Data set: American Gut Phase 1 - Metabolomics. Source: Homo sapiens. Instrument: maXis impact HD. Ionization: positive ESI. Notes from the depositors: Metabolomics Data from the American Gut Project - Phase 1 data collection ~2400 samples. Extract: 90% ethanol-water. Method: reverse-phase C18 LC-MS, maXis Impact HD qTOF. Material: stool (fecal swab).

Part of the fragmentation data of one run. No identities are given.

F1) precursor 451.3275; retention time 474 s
m/z,相対強度
311.293,100.00
312.297,29.93
133.087,28.76
89.059,25.98
177.109,15.44
227.202,15.30
171.139,9.08
183.173,8.34
123.118,6.08
98.986,5.64
311.246,5.56
146.093,3.37
155.099,3.37
87.045,3.29
95.083,3.29
109.098,2.49
127.115,2.49
81.071,2.34

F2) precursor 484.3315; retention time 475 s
m/z,相対強度
311.294,100.00
312.296,24.48
89.059,5.77
267.266,5.63
188.105,5.08
85.100,4.14
95.086,3.90
133.086,3.76
166.089,3.55
177.113,2.93
144.078,2.77
109.101,2.53
313.304,2.06

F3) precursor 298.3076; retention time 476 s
m/z,相対強度
298.312,100.00
256.262,25.24
257.264,7.96
81.069,5.05
99.116,4.86
228.229,4.86
201.111,3.88

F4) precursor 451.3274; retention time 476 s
m/z,相対強度
311.293,100.00
89.059,39.84
133.085,32.35
312.297,26.83
177.113,13.62
267.266,7.83
221.139,5.68
95.085,4.08
313.297,4.04
109.100,3.90
97.100,3.57
178.116,3.53
134.090,3.20
87.044,2.62
219.120,2.44
123.117,2.40
175.096,2.22
309.190,2.19

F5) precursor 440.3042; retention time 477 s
m/z,相対強度
311.300,100.00
438.498,70.17
267.265,57.03
89.065,51.76
307.311,28.08
326.286,24.56
193.120,23.68
203.175,22.80
123.111,20.18
437.230,19.30
97.102,18.42
109.101,17.54
393.210,16.66
426.301,16.66
374.939,14.04

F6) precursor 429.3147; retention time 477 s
m/z,相対強度
311.293,100.00
89.059,49.76
133.085,43.21
177.110,22.81
312.291,15.70
221.140,10.24
267.270,8.51
109.102,8.28
283.170,7.34
415.247,5.62
80.055,5.39
97.102,5.08
175.094,3.99
87.046,3.83
90.063,3.59
227.206,3.36
249.256,3.28
146.093,3.05

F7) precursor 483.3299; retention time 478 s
m/z,相対強度
483.334,100.00
172.064,10.43
362.314,10.43
379.187,10.13
311.296,9.51
227.200,8.28
431.761,7.98
465.358,7.67
234.218,7.36
251.198,7.06
421.335,6.75
480.527,6.75
94.070,6.13
311.258,5.52
423.196,5.52
481.367,5.52

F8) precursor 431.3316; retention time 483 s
m/z,相対強度
311.296,100.00
165.090,30.30
312.298,25.00
375.327,7.76
283.267,7.39
170.180,7.20
98.989,6.63
277.216,6.25
166.090,5.68
172.995,5.68
366.223,5.11
180.999,4.93
215.022,4.74
265.246,4.74
89.059,4.54
283.225,4.54
429.326,4.35
414.347,3.98

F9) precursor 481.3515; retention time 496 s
m/z,相対強度
481.347,100.00
479.336,27.64
199.152,9.61
255.224,7.69
437.235,5.77
439.819,5.77
133.080,5.53
227.114,5.53
227.195,5.53
437.341,5.53
162.136,5.29
87.041,4.81
256.298,4.81
461.402,4.81
479.285,4.81
189.160,4.33
345.308,4.33
479.233,4.33

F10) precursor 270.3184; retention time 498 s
m/z,相対強度
143.081,100.00
83.086,89.66
97.104,72.43
82.074,62.10
185.869,58.65

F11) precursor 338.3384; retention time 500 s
m/z,相対強度
338.337,100.00
95.082,17.44
239.254,13.71
156.135,13.39
123.117,12.46
303.310,12.15
91.064,10.90
107.089,10.90
83.088,9.34
298.315,8.72
97.092,8.41
184.174,8.41
321.306,8.41
116.100,8.10
89.061,7.48
109.101,7.48
155.142,7.48
168.138,7.48

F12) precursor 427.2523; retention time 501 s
m/z,相対強度
109.100,100.00
127.110,19.97
393.370,16.21
427.256,15.33
200.987,9.05
411.384,9.05
425.324,5.53
89.062,4.90
267.272,4.52
394.371,4.40
229.010,4.14
424.372,4.02
99.112,3.89
137.095,3.89
239.033,3.39
424.472,3.39
196.979,3.27
231.012,3.27

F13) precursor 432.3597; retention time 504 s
m/z,相対強度
191.106,100.00
432.358,98.63
98.984,56.54
151.076,21.00
189.092,15.08
192.107,13.05
164.080,12.12
152.080,8.61
135.087,8.21
190.099,6.06
163.069,5.92
430.330,5.52
179.007,5.25
203.101,5.25
81.068,5.11
415.352,4.85
430.372,4.57
167.077,4.17

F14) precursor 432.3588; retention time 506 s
m/z,相対強度
191.105,100.00
432.357,71.63
164.084,37.79
98.984,37.23
151.074,21.57
192.107,17.93
189.089,12.60
414.344,9.53
325.301,8.17
152.079,7.95
415.348,5.56
81.071,5.11
109.101,4.77
191.064,4.65
135.073,4.54
175.071,4.31
185.099,4.20
218.121,4.20

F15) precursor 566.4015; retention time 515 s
m/z,相対強度
227.200,100.00
228.205,17.13
309.275,13.88
177.111,8.31
199.129,7.19
133.083,6.56
310.306,5.81
311.292,5.06
265.274,4.44
183.173,4.31
199.166,4.00
117.054,3.56
117.088,2.87
229.207,2.87
175.127,2.81
282.280,2.81
338.157,2.75
476.358,2.56

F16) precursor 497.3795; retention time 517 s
m/z,相対強度
497.383,100.00
494.563,11.44
495.571,7.10
221.132,2.52
491.774,2.41
433.356,2.05
109.100,2.00
116.995,1.88
453.269,1.82
205.191,1.76
482.374,1.70
98.981,1.64
233.229,1.64
380.416,1.64
279.286,1.53
495.401,1.53
246.176,1.41
151.149,1.35

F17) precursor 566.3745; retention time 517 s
m/z,相対強度
566.375,100.00
227.199,85.16
228.203,20.84
199.166,13.21
282.282,13.10
311.293,11.82
310.310,10.63
255.233,8.06
256.234,8.06
563.898,6.34
97.099,6.12
199.099,5.69
283.281,5.69
311.259,5.58
115.075,5.37
309.256,4.83
171.141,4.73
555.390,4.40

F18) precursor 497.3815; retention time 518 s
m/z,相対強度
497.380,100.00
494.565,17.08
98.983,11.55
495.572,6.09
95.087,4.89
81.069,3.61
313.310,3.21
230.252,2.97
85.104,2.73
205.192,2.73
121.014,2.65
256.233,2.49
203.127,2.41
283.266,2.41
121.097,2.17
428.347,2.08
177.116,2.01
145.100,1.92

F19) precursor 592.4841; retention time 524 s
m/z,相対強度
255.231,100.00
171.136,90.53
592.482,46.56
256.233,33.69
227.200,30.57
199.170,29.79
310.314,24.57
117.094,18.59
228.203,12.09
311.291,11.32
87.045,8.97
575.452,8.58
117.052,8.06
590.369,7.67
200.174,6.89
215.144,6.76
229.211,6.63
225.148,5.72

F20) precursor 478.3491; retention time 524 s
m/z,相対強度
98.984,100.00
227.200,63.77
255.229,10.39
228.204,10.26
307.111,6.23
435.356,6.23
221.105,5.33
202.103,4.54
283.259,4.28
337.254,4.28
113.130,4.16
153.128,4.16
175.143,4.16
439.363,4.16
177.111,3.90
159.119,3.64
183.163,3.64
418.183,3.64

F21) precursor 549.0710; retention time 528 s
m/z,相対強度
117.090,100.00
233.171,91.06
175.133,88.87
146.109,36.11
227.203,33.64
311.293,20.06
118.093,19.14
137.106,18.82
101.094,17.90
171.138,17.59
204.157,16.05
87.042,14.82
547.296,14.20
152.893,13.89
157.126,13.57
255.242,13.27
115.075,11.42
115.110,11.42

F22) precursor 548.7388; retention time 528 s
m/z,相対強度
175.131,100.00
117.091,95.90
233.170,40.04
137.107,20.96
146.113,20.28
311.291,20.28
407.296,13.79
115.073,11.93
108.085,11.41
176.134,10.39
227.200,10.22
133.081,9.88
508.551,8.52
173.151,8.35
118.092,7.84
204.148,6.65
215.129,6.30
271.314,6.30

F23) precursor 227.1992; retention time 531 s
m/z,相対強度
227.200,100.00
83.087,4.39

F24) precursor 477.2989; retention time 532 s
m/z,相対強度
98.984,100.00
267.171,19.36
435.355,16.55
251.048,5.40
98.960,4.25
268.177,3.81
80.973,3.45
119.001,3.24
436.360,3.24
385.302,3.17
309.107,2.74
282.189,2.45
263.842,2.23
253.035,2.16
285.175,2.09
451.350,2.09
99.110,2.02
149.132,2.02

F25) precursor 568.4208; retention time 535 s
m/z,相対強度
282.278,100.00
310.312,72.80
565.569,64.79
117.089,46.97
175.132,34.84
311.314,32.69
299.303,26.03
283.283,20.74
566.566,17.81
227.200,14.87
158.121,11.16
281.293,10.96
300.305,8.03
291.211,7.43
309.328,7.04
328.345,7.04
233.169,6.85
101.059,6.65

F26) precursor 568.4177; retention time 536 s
m/z,相対強度
565.568,100.00
175.128,39.84
282.280,39.84
566.571,37.60
310.309,33.28
283.281,29.10
311.310,28.54
117.091,27.03
233.172,23.82
327.342,22.14
309.326,14.76
299.304,14.62
137.104,12.82
281.299,12.67
115.075,12.26
176.133,8.91
118.093,7.38
146.108,7.10

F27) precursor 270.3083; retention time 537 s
m/z,相対強度
212.211,100.00
152.953,64.98
123.081,62.50
85.100,52.48
127.151,42.49

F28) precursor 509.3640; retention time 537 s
m/z,相対強度
227.198,100.00
256.257,22.53
262.704,15.50
229.202,11.62
507.323,10.56
135.119,9.16
228.207,8.80
285.305,8.45
227.159,8.10
89.064,7.75
503.692,7.75
259.080,6.69
311.219,6.69
389.812,6.69
255.229,5.99
465.382,5.99
507.049,5.63

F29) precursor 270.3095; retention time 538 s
m/z,相対強度
198.109,100.00
268.304,70.60
85.102,64.72
227.201,55.88
107.085,52.96

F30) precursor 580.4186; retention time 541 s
m/z,相対強度
255.230,100.00
227.202,49.37
175.132,24.06
256.240,24.06
117.088,21.56
535.516,21.25
133.082,20.31
233.170,19.69
283.259,18.43
563.557,14.38
133.104,14.06
177.108,14.06
147.121,13.75
282.278,13.12
324.288,13.12
249.215,12.82
146.116,11.88
315.388,11.25
